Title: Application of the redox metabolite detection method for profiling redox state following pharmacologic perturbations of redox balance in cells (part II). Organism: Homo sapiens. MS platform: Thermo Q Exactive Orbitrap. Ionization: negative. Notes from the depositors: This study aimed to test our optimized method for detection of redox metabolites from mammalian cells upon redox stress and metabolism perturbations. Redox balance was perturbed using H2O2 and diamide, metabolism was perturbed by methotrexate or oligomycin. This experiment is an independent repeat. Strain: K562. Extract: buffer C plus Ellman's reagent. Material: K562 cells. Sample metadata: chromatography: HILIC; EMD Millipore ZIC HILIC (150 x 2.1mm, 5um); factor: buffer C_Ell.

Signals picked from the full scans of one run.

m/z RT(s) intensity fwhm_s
415.077 604 9.0e4 16
626.115 604 8.8e4 9
139.004 604 8.5e4 22
274.057 604 8.4e4 16
308.099 604 7.1e4 6
548.092 604 7.0e4 10
185.987 604 6.7e4 22
261.150 604 6.0e4 18
220.147 604 5.9e4 9
393.095 605 6.3e5 11
288.006 605 7.6e4 6
449.070 605 6.9e4 9
120.981 606 9.7e5 11
91.022 606 9.4e5 93
143.108 606 8.1e5 63
298.070 606 7.4e5 10
313.045 606 6.3e5 12
604.132 606 4.1e5 10
443.048 606 3.3e5 10
274.105 606 2.8e5 11
637.061 606 2.2e5 11
185.112 606 1.4e5 169
403.054 606 1.4e5 9
166.015 606 1.3e5 13
247.976 606 1.2e5 11
231.998 606 1.1e5 13
129.056 606 1.0e5 61
103.999 606 9.6e4 41
135.045 606 9.2e4 45
234.026 606 9.1e4 13
98.025 606 7.7e4 67
459.012 606 7.2e4 6
159.030 606 6.8e4 15
152.036 606 6.7e4 43
74.994 606 6.6e4 39
118.999 606 6.4e4 17
289.995 607 6.2e5 9
259.023 607 3.5e5 11
501.031 607 1.6e5 8
654.085 607 1.6e5 11
232.011 608 8.5e5 13
130.062 608 5.5e5 11
323.029 608 4.7e5 11
843.143 608 4.3e5 9
211.026 608 2.7e5 11
176.936 608 2.4e5 9
815.171 608 2.1e5 11
210.018 608 2.0e5 11
210.020 608 1.6e5 9
494.048 608 1.2e5 12
210.037 608 1.1e5 9
102.970 608 1.0e5 13
111.020 608 9.7e4 22
865.123 608 8.8e4 9
100.041 608 8.7e4 22
280.943 608 8.4e4 14
118.051 608 7.7e4 41
218.104 608 7.4e4 13
136.041 608 7.4e4 11
277.928 608 6.8e4 13
164.072 608 6.3e4 41
817.115 610 2.4e5 11
186.953 610 2.2e5 17
755.080 610 1.7e5 15
591.064 610 1.6e5 8
232.946 610 1.6e5 16
243.099 610 1.5e5 12
484.075 610 1.4e5 11
171.103 610 1.4e5 56
377.034 610 1.1e5 14
313.129 610 1.0e5 11
294.050 610 1.0e5 5
164.057 610 9.4e4 22
311.977 610 7.9e4 10
261.038 610 7.9e4 11
203.068 610 7.8e4 11
563.070 610 7.7e4 11
265.986 610 7.1e4 11
322.045 610 5.9e4 16
613.143 612 8.7e5 12
465.066 612 1.1e5 14
345.024 613 7.6e5 12
380.027 613 4.3e5 10
80.965 613 2.6e5 30
202.072 613 1.8e5 13
839.100 613 1.6e5 13
447.943 613 1.2e5 9
144.111 613 1.0e5 41
98.967 613 7.4e4 43
248.957 614 1.2e5 9
377.014 615 3.8e5 10
260.024 615 3.1e5 14
628.060 615 3.0e5 13
402.009 615 9.9e4 6
443.035 615 7.5e4 9
789.145 615 7.5e4 17
564.965 615 7.4e4 9
335.017 615 6.4e4 34
673.056 615 6.1e4 7
258.039 616 6.4e5 11
382.551 617 1.9e5 13
246.968 617 7.4e4 10
381.033 617 7.3e4 14
116.983 617 7.3e4 26
820.088 617 6.5e4 9
218.031 617 6.5e4 22
96.977 617 6.1e4 17
295.886 619 2.1e5 24
130.999 619 1.9e5 22
866.131 619 1.4e5 11
420.072 619 1.1e5 19
112.012 619 1.1e5 22
171.041 619 8.4e4 15
147.024 619 7.9e4 20
197.979 619 7.7e4 15
399.011 620 7.9e4 10
253.050 621 3.9e5 10
235.122 621 1.5e5 61
191.011 621 1.1e5 13
263.097 621 8.5e4 27
432.559 621 7.6e4 11
459.906 621 6.8e4 14
337.042 621 6.8e4 10
145.051 621 6.4e4 35
96.978 621 6.3e4 11
405.045 621 6.2e4 14
83.014 623 3.4e5 35
425.004 623 2.0e5 19
229.083 623 9.5e4 9
166.044 623 7.3e4 28
100.012 623 6.5e4 24
129.015 623 6.1e4 15
421.040 625 1.1e6 12
347.041 625 6.5e5 12
439.050 625 3.8e5 13
419.069 626 8.4e5 17
152.981 626 3.5e5 17
405.030 626 2.5e5 13
281.028 626 1.7e5 11
239.017 626 1.3e5 10
443.014 626 1.2e5 14
361.039 626 1.1e5 11
142.999 626 1.1e5 26
398.059 626 9.1e4 13
359.024 626 6.5e4 9
138.980 626 6.3e4 17
155.108 626 6.2e4 41
127.999 626 6.0e4 26
295.071 627 6.0e4 14
423.040 628 2.3e5 13
343.029 628 1.9e5 13
231.028 628 1.9e5 14
166.996 628 1.6e5 11
380.048 628 1.4e5 15
441.051 628 1.2e5 10
213.002 628 1.1e5 13
105.038 628 1.0e5 13
233.078 628 9.6e4 13
157.087 628 8.8e4 37
440.051 628 7.7e4 10
311.983 628 7.7e4 15
251.017 628 7.4e4 12
321.047 628 6.1e4 12
421.025 628 6.1e4 10
458.903 630 4.4e5 29
140.012 630 2.7e5 13
213.982 630 2.2e5 137
460.901 630 2.1e5 37
504.010 630 2.0e5 10
112.988 630 1.8e5 24
228.997 630 1.3e5 10
399.043 630 1.1e5 9
118.005 630 1.0e5 43
511.963 630 9.1e4 13
266.088 630 9.1e4 10
181.015 630 7.3e4 24
226.018 630 7.2e4 7
213.186 630 6.4e4 24
417.053 630 5.9e4 11
409.044 632 9.0e5 7
407.028 632 6.8e5 6
425.039 632 5.9e5 6
391.033 632 5.1e5 9
427.055 632 4.8e5 4
437.035 632 2.9e5 12
408.048 632 2.8e5 7
248.978 632 1.6e5 4
424.042 632 1.5e5 10
310.979 632 1.3e5 6
426.057 632 1.2e5 6
197.977 632 1.1e5 28
348.972 632 9.5e4 8
230.968 632 7.9e4 4
326.974 632 6.9e4 6
489.994 633 1.9e5 21
303.049 633 1.7e5 10
406.033 633 1.4e5 9
390.037 633 1.3e5 22
423.023 633 1.2e5 6
440.999 633 8.3e4 13
